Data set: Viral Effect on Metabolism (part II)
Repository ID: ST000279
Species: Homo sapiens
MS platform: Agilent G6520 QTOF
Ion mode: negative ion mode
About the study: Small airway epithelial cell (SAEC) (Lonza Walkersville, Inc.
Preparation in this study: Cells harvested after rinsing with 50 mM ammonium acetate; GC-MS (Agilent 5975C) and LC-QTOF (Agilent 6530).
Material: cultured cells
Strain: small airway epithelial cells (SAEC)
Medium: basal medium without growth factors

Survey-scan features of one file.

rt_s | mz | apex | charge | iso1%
920 | 624.407 | 9.6e2 | - | -
920 | 186.974 | 8.6e2 | - | -
920 | 513.278 | 7.6e2 | - | -
921 | 209.069 | 1.5e3 | - | -
921 | 195.035 | 8.6e2 | - | -
922 | 194.937 | 1.6e3 | - | -
922 | 180.992 | 1.1e3 | - | -
922 | 325.174 | 1.1e3 | - | -
922 | 515.296 | 9.1e2 | - | -
923 | 463.286 | 1.5e3 | - | -
923 | 352.031 | 1.1e3 | - | -
923 | 517.283 | 8.9e2 | - | -
923 | 470.250 | 8.2e2 | - | -
923 | 214.914 | 7.7e2 | - | -
923 | 474.280 | 7.7e2 | - | -
924 | 347.209 | 1.1e3 | - | -
924 | 286.049 | 8.1e2 | - | -
926 | 208.934 | 1.3e3 | - | -
927 | 155.947 | 1.7e3 | - | -
927 | 272.150 | 1.5e3 | - | -
927 | 487.276 | 1.2e3 | - | -
927 | 234.922 | 9.8e2 | - | -
928 | 325.169 | 1.3e3 | - | -
928 | 460.304 | 9.0e2 | - | -
928 | 446.264 | 7.7e2 | - | -
929 | 450.311 | 1.6e3 | - | -
929 | 292.890 | 1.3e3 | - | -
929 | 211.058 | 9.9e2 | - | -
929 | 563.356 | 7.7e2 | - | -
930 | 583.345 | 1.3e3 | - | -
930 | 205.055 | 1.1e3 | - | -
930 | 330.990 | 1.0e3 | - | -
930 | 406.244 | 8.0e2 | - | -
931 | 235.178 | 1.6e3 | - | -
931 | 161.043 | 1.0e3 | - | -
931 | 272.154 | 9.3e2 | - | -
931 | 286.909 | 9.2e2 | - | -
931 | 261.128 | 8.6e2 | - | -
931 | 145.046 | 8.6e2 | - | -
931 | 186.978 | 8.5e2 | - | -
